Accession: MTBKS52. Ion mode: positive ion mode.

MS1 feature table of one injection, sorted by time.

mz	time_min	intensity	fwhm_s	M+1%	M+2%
685.122	13.52	1.1e1	3	-	-
145.953	13.53	2.2e1	4	-	-
290.608	13.56	2.4e1	4	-	-
101.502	13.56	8.1e0	4	-	-
140.997	13.56	3.5e1	8	-	-
141.983	13.58	3.7e1	4	-	-
537.187	13.58	2.3e1	6	-	-
633.413	13.58	6.1e0	7	-	-
578.180	13.59	1.6e1	4	-	-
117.962	13.59	1.5e1	6	-	-
291.605	13.59	1.3e1	4	-	-
154.965	13.60	1.2e1	4	-	-
448.257	13.61	3.5e1	4	-	-
182.191	13.61	9.1e0	4	-	-
112.517	13.61	3.7e1	20	-	-
271.098	13.62	2.8e1	6	-	-
313.263	13.62	1.6e1	4	-	-
540.191	13.63	3.4e1	11	-	-
186.978	13.63	3.4e1	6	-	-
484.264	13.63	1.9e1	4	-	-
128.951	13.63	9.6e0	7	-	-
100.013	13.64	2.0e1	5	-	-
241.883	13.64	1.7e1	4	-	-
639.112	13.64	1.2e1	3	-	-
449.252	13.64	1.0e1	3	-	-
746.542	13.64	9.1e0	5	-	-
269.089	13.64	7.1e0	4	-	-
286.915	13.64	6.5e0	3	-	-
380.335	13.64	6.1e0	5	-	-
302.976	13.66	5.1e1	8	-	-
965.520	13.66	2.9e1	9	-	-
537.192	13.66	2.5e1	5	-	-
270.591	13.66	1.3e1	3	-	-
701.093	13.66	8.0e0	4	-	-
687.113	13.66	6.1e0	6	-	-
113.517	13.67	8.9e0	3	-	-
130.012	13.67	7.1e0	5	-	-
340.360	13.67	2.4e1	13	-	-
580.199	13.67	1.4e1	7	-	-
128.955	13.67	1.0e1	7	-	-
270.095	13.68	5.5e1	10	-	-
141.987	13.68	3.3e1	4	-	-
158.963	13.68	2.1e1	8	-	-
438.385	13.68	1.4e1	3	-	-
640.114	13.68	1.0e1	4	-	-
117.958	13.69	1.2e1	5	-	-
917.495	13.69	9.1e0	4	-	-
377.316	13.69	8.1e0	5	-	-
578.190	13.70	1.6e1	6	-	-
271.596	13.70	7.1e0	6	-	-
284.915	13.71	1.9e1	6	-	-
291.603	13.71	1.8e1	4	-	-
100.957	13.71	8.1e0	6	-	-
149.027	13.71	7.1e0	7	-	-
303.979	13.71	6.1e0	7	-	-
125.971	13.72	9.1e0	5	-	-
113.014	13.72	3.0e1	13	-	-
114.016	13.72	1.2e1	9	-	-
145.953	13.73	2.1e1	6	-	-
142.993	13.73	1.9e1	14	-	-
101.506	13.73	1.3e1	12	-	-
312.258	13.74	5.5e1	4	-	-
110.019	13.74	2.3e1	9	-	-
112.090	13.74	8.1e0	2	-	-
466.262	13.75	1.7e1	3	-	-
178.993	13.77	8.1e0	5	-	-
483.263	13.78	2.2e1	4	-	-
142.989	13.78	1.8e1	12	-	-
100.010	13.78	1.5e1	6	-	-
241.885	13.78	2.1e1	5	-	-
137.963	13.78	1.2e1	4	-	-
112.970	13.78	6.5e0	6	-	-
552.545	13.78	6.1e0	3	-	-
156.989	13.79	1.1e1	3	-	-
102.129	13.79	7.1e0	6	-	-
113.513	13.79	6.5e0	3	-	-
512.430	13.80	1.4e1	8	-	-
223.986	13.81	2.2e1	6	-	-
144.978	13.81	1.4e1	6	-	-
790.584	13.81	1.3e1	9	-	-
145.957	13.82	2.2e1	3	-	-
140.994	13.83	3.9e1	8	-	-
380.342	13.83	1.4e1	2	-	-
101.011	13.83	8.9e0	11	-	-
141.980	13.84	5.1e1	4	-	-
117.961	13.84	1.7e1	7	-	-
774.588	13.84	1.0e1	8	-	-
746.553	13.86	1.5e1	5	-	-
496.408	13.87	1.9e1	5	-	-
452.399	13.87	1.5e1	6	-	-
790.600	13.87	1.2e1	4	-	-
223.990	13.88	2.1e1	7	-	-
186.982	13.89	2.4e1	3	-	-
100.010	13.89	2.4e1	8	-	-
429.311	13.89	1.5e1	4	-	-
408.374	13.90	2.4e1	4	-	-
124.959	13.90	6.1e0	4	-	-
243.883	13.91	4.9e1	8	-	-
182.965	13.91	3.2e1	12	-	-
702.537	13.91	1.5e1	5	-	-
158.003	13.91	7.1e0	3	-	-
145.955	13.92	2.7e1	9	-	-
140.999	13.93	4.1e1	4	-	-
117.956	13.93	1.1e1	7	-	-
482.401	13.93	1.0e1	5	-	-
100.954	13.93	6.1e0	8	-	-
141.983	13.94	4.4e1	5	-	-
284.911	13.94	2.5e1	11	-	-
125.973	13.94	1.3e1	5	-	-
101.509	13.94	1.2e1	8	-	-
110.019	13.94	2.0e1	7	-	-
580.557	13.94	7.1e0	6	-	-
760.571	13.95	6.1e0	6	-	-
178.987	13.97	9.1e0	5	-	-
250.867	13.97	9.1e0	3	-	-
142.992	13.98	2.7e1	5	-	-
100.013	13.98	2.0e1	13	-	-
531.383	13.98	1.0e1	4	-	-
113.965	13.99	1.7e1	7	-	-
143.960	14.00	5.2e1	6	-	-
115.968	14.00	2.9e1	6	-	-
114.015	14.00	7.1e0	5	-	-
101.068	14.01	1.7e1	4	-	-
138.978	14.01	1.1e1	6	-	-
570.454	14.03	1.4e1	3	-	-
839.568	14.03	1.0e1	5	-	-
165.985	14.04	1.8e1	8	-	-
337.261	14.04	1.5e1	3	-	-
531.375	14.04	6.1e0	6	-	-
284.905	14.05	2.1e1	7	-	-
496.425	14.05	9.1e0	4	-	-
848.604	14.05	6.1e0	4	-	-
863.636	14.05	8.1e0	3	-	-
113.963	14.06	1.5e1	7	-	-
526.436	14.06	1.5e1	4	-	-
286.904	14.06	1.1e1	11	-	-
751.515	14.07	1.0e1	5	-	-
592.580	14.07	8.6e0	3	-	-
538.545	14.08	8.1e0	4	-	-
478.441	14.08	7.1e0	6	-	-
101.008	14.09	9.7e0	4	-	-
100.957	14.09	8.1e0	4	-	-
263.236	14.10	2.2e1	5	-	-
245.878	14.10	1.9e1	4	-	-
144.987	14.10	1.4e1	7	-	-
571.447	14.10	6.1e0	3	-	-
182.968	14.11	3.4e1	11	-	-
466.406	14.11	1.8e1	7	-	-
100.962	14.11	1.1e1	8	-	-
423.364	14.11	7.1e0	4	-	-
154.995	14.11	6.8e0	4	-	-
140.995	14.12	4.3e1	9	-	-
352.320	14.12	1.9e1	2	-	-
113.015	14.13	3.7e1	28	-	-
142.989	14.13	1.6e1	5	-	-
355.282	14.13	1.5e1	6	-	-
380.335	14.13	1.2e1	4	-	-
153.971	14.13	6.1e0	3	-	-
115.968	14.15	2.4e1	8	-	-
165.991	14.15	1.6e1	9	-	-
702.520	14.15	1.3e1	4	-	-
352.315	14.16	2.7e1	3	-	-
703.533	14.16	7.1e0	4	-	-
141.985	14.17	3.8e1	5	-	-
337.148	14.17	1.8e1	4	-	-
399.287	14.17	1.0e1	3	-	-
101.965	14.17	7.1e0	6	-	-
335.151	14.19	5.1e1	5	-	-
241.885	14.19	1.9e1	4	-	-
580.589	14.19	1.0e1	7	-	-
492.457	14.19	7.1e0	3	-	-
618.589	14.19	6.1e0	3	-	-
661.202	14.20	1.1e1	5	-	-
634.623	14.21	8.1e0	5	-	-
186.979	14.22	3.5e1	9	-	-
140.466	14.22	6.1e0	3	-	-
284.915	14.23	2.2e1	6	-	-
526.437	14.24	1.4e1	6	-	-
711.458	14.25	3.8e1	7	-	-
712.475	14.25	1.7e1	7	-	-
815.381	14.25	9.1e0	4	-	-
606.570	14.25	8.1e0	9	-	-
384.186	14.26	2.5e1	7	-	-
734.451	14.26	1.9e1	7	-	-
663.447	14.26	9.1e0	4	-	-
549.411	14.27	3.6e1	6	-	-
223.990	14.27	2.4e1	10	-	-
241.887	14.27	1.7e1	7	-	-
117.959	14.27	1.6e1	6	-	-
424.358	14.27	1.5e1	5	-	-
590.556	14.27	1.2e1	9	-	-
125.971	14.27	8.9e0	6	-	-
183.962	14.27	8.5e0	5	-	-
114.013	14.27	7.1e0	4	-	-
733.440	14.28	4.4e1	6	-	-
115.963	14.28	1.9e1	9	-	-
478.430	14.28	1.1e1	4	-	-
538.524	14.28	9.1e0	7	-	-
182.958	14.29	2.8e1	4	-	-
110.021	14.29	1.8e1	6	-	-
145.953	14.30	2.1e1	3	-	-
614.479	14.30	2.0e1	5	-	-
528.421	14.30	8.2e0	6	-	-
185.983	14.30	8.1e0	4	-	-
422.387	14.31	1.4e1	4	-	-
100.963	14.31	1.0e1	5	-	-
707.461	14.31	6.1e0	6	-	-
578.543	14.32	1.4e1	2	-	-
112.083	14.32	7.8e0	7	-	-
672.648	14.32	6.1e0	4	-	-
113.016	14.32	3.5e1	7	-	-
186.976	14.32	3.0e1	3	-	-
581.385	14.32	1.3e1	5	-	-
600.417	14.33	2.9e1	4	-	-
355.268	14.33	1.0e1	4	-	-
686.508	14.33	8.1e0	5	-	-
113.522	14.33	7.1e0	5	-	-
476.425	14.33	7.1e0	4	-	-
141.983	14.34	4.8e1	14	-	-
599.401	14.34	3.9e1	5	-	-
552.553	14.34	1.4e1	3	-	-
114.017	14.34	9.9e0	3	-	-
112.092	14.34	9.1e0	7	-	-
137.962	14.34	8.1e0	5	-	-
562.518	14.34	7.4e0	5	-	-
245.879	14.35	2.3e1	5	-	-
614.458	14.35	1.2e1	3	-	-
149.022	14.35	7.1e0	5	-	-
524.490	14.36	6.1e0	7	-	-
165.990	14.37	1.6e1	7	-	-
138.978	14.37	1.1e1	5	-	-
113.958	14.38	1.1e1	4	-	-
483.401	14.38	7.1e0	5	-	-
186.983	14.39	3.0e1	3	-	-
636.628	14.39	1.1e1	4	-	-
646.616	14.39	9.1e0	3	-	-
146.977	14.39	7.3e0	6	-	-
182.966	14.40	3.9e1	5	-	-
100.010	14.40	2.1e1	10	-	-
101.015	14.40	8.1e0	5	-	-
140.994	14.41	3.9e1	14	-	-
158.960	14.41	1.7e1	4	-	-
560.506	14.41	9.1e0	4	-	-
439.393	14.41	7.1e0	4	-	-
385.291	14.42	1.0e1	3	-	-
186.980	14.43	3.1e1	2	-	-
443.326	14.43	1.3e1	5	-	-
117.955	14.43	1.1e1	7	-	-
621.620	14.43	6.1e0	5	-	-
610.630	14.44	1.2e1	3	-	-
566.561	14.44	1.1e1	4	-	-
140.959	14.44	8.7e0	5	-	-
183.967	14.44	8.0e0	3	-	-
422.372	14.45	2.2e1	5	-	-
570.451	14.45	1.3e1	4	-	-
594.587	14.45	1.2e1	4	-	-
774.561	14.45	6.1e0	6	-	-
100.012	14.46	2.3e1	5	-	-
101.010	14.46	1.3e1	7	-	-
241.883	14.47	2.3e1	3	-	-
110.018	14.47	1.8e1	13	-	-
613.209	14.48	9.1e0	4	-	-
364.331	14.48	7.1e0	3	-	-
137.966	14.49	1.4e1	5	-	-
223.990	14.49	2.2e1	5	-	-
596.590	14.49	1.2e1	4	-	-
483.284	14.49	9.8e0	5	-	-
498.495	14.49	6.4e0	4	-	-
115.964	14.50	2.0e1	4	-	-
552.547	14.50	1.6e1	4	-	-
620.605	14.50	9.1e0	4	-	-
284.909	14.51	3.1e1	16	-	-
604.565	14.51	1.3e1	6	-	-
562.515	14.51	1.3e1	3	-	-
114.017	14.51	1.1e1	20	-	-
243.886	14.52	5.6e1	18	-	-
568.565	14.52	1.7e1	8	-	-
590.554	14.52	1.2e1	3	-	-
100.955	14.52	1.0e1	7	-	-
541.176	14.53	2.3e1	6	-	-
564.542	14.53	1.2e1	4	-	-
401.278	14.53	9.2e0	5	-	-
442.464	14.53	9.1e0	7	-	-
290.605	14.54	1.2e1	5	-	-
367.183	14.54	2.7e1	4	-	-
560.516	14.54	1.1e1	10	-	-
593.580	14.54	9.4e0	4	-	-
101.969	14.54	8.1e0	5	-	-
506.465	14.58	1.5e1	6	-	-
112.090	14.58	8.1e0	3	-	-
223.988	14.60	2.3e1	4	-	-
140.999	14.60	5.5e1	8	-	-
286.910	14.60	1.3e1	7	-	-
536.505	14.60	1.2e1	6	-	-
580.563	14.60	1.1e1	4	-	-
445.312	14.60	8.9e0	4	-	-
115.968	14.61	2.1e1	5	-	-
664.646	14.61	1.0e1	4	-	-
606.591	14.61	1.0e1	5	-	-
601.533	14.61	7.1e0	6	-	-
186.976	14.62	3.0e1	3	-	-
142.991	14.62	2.0e1	10	-	-
101.507	14.62	1.3e1	12	-	-
704.696	14.62	7.1e0	6	-	-
550.534	14.63	1.4e1	5	-	-
660.631	14.63	8.1e0	3	-	-
508.474	14.64	1.5e1	3	-	-
672.641	14.64	1.1e1	5	-	-
165.989	14.65	1.4e1	2	-	-
588.540	14.65	1.3e1	9	-	-
286.902	14.65	8.1e0	5	-	-
578.556	14.65	1.4e1	5	-	-
537.182	14.65	1.1e1	7	-	-
429.297	14.65	6.1e0	4	-	-
580.581	14.66	1.6e1	5	-	-
618.592	14.66	1.5e1	7	-	-
548.508	14.66	1.4e1	8	-	-
448.249	14.67	5.6e1	10	-	-
115.963	14.67	2.5e1	6	-	-
142.993	14.67	2.3e1	3	-	-
639.142	14.67	2.1e1	4	-	-
467.287	14.67	1.6e1	4	-	-
562.527	14.67	1.5e1	7	-	-
257.264	14.67	1.3e1	3	-	-
291.609	14.67	8.1e0	6	-	-
188.984	14.67	6.1e0	6	-	-
589.538	14.68	8.0e0	11	-	-
496.462	14.69	1.5e1	4	-	-
101.010	14.69	1.1e1	8	-	-
518.479	14.69	9.1e0	4	-	-
687.124	14.69	8.5e0	11	-	-
182.966	14.70	3.5e1	10	-	-
506.470	14.70	1.8e1	8	-	-
622.613	14.70	1.5e1	3	-	-
558.492	14.70	9.1e0	3	-	-
466.253	14.71	5.0e1	7	-	-
271.092	14.71	2.7e1	4	-	-
538.526	14.71	1.6e1	5	-	-
520.482	14.71	1.3e1	6	-	-
678.695	14.71	7.1e0	8	-	-
576.550	14.71	1.5e1	8	-	-
650.642	14.71	1.0e1	4	-	-
312.262	14.72	1.9e1	6	-	-
480.448	14.73	2.3e1	6	-	-
596.602	14.73	1.7e1	4	-	-
433.225	14.73	1.5e1	6	-	-
582.588	14.73	1.4e1	9	-	-
543.194	14.73	1.2e1	7	-	-
634.618	14.74	1.6e1	7	-	-
564.525	14.74	1.3e1	4	-	-
526.418	14.74	1.2e1	9	-	-
291.606	14.74	9.1e0	6	-	-
508.498	14.75	2.1e1	5	-	-
616.565	14.75	1.3e1	4	-	-
101.961	14.75	7.1e0	7	-	-
165.989	14.76	2.8e1	6	-	-
548.501	14.76	1.6e1	7	-	-
608.618	14.76	1.6e1	2	-	-
364.341	14.76	7.1e0	5	-	-
494.475	14.76	2.0e1	3	-	-
540.438	14.76	1.4e1	3	-	-
521.215	14.76	1.0e1	4	-	-
539.520	14.76	8.1e0	10	-	-
271.096	14.77	2.6e1	8	-	-
556.580	14.77	1.2e1	5	-	-
113.969	14.77	1.1e1	6	-	-
433.236	14.77	9.3e0	6	-	-
102.124	14.78	1.2e1	5	-	-
516.454	14.78	9.3e0	4	-	-
623.619	14.79	1.3e1	5	-	-
182.186	14.79	1.0e1	3	-	-
568.584	14.80	2.2e1	7	-	-
641.089	14.80	1.4e1	2	-	-
580.568	14.81	2.3e1	5	-	-
484.491	14.81	1.3e1	4	-	-
636.617	14.81	1.3e1	4	-	-
145.957	14.82	3.3e1	9	-	-
408.362	14.82	1.6e1	8	-	-
662.652	14.82	1.3e1	9	-	-
558.507	14.82	1.0e1	5	-	-
291.105	14.82	6.1e0	7	-	-
702.668	14.82	9.2e0	3	-	-
102.089	14.82	8.1e0	6	-	-
476.413	14.82	8.1e0	6	-	-
154.972	14.82	6.9e0	3	-	-
466.265	14.83	4.6e1	7	49	-
674.645	14.83	1.6e1	6	-	-
138.976	14.83	1.5e1	6	-	-
501.376	14.83	1.3e1	4	-	-
114.013	14.83	1.1e1	4	-	-
284.918	14.84	3.3e1	4	-	-
564.545	14.84	2.0e1	6	-	-
608.585	14.84	1.7e1	7	-	-
380.337	14.84	1.3e1	7	-	-
521.476	14.84	1.1e1	4	-	-
541.190	14.85	5.1e1	10	-	-
507.271	14.85	2.7e1	5	-	-
142.990	14.85	2.4e1	3	-	-
125.967	14.85	1.5e1	5	-	-
620.615	14.86	1.7e1	4	-	-
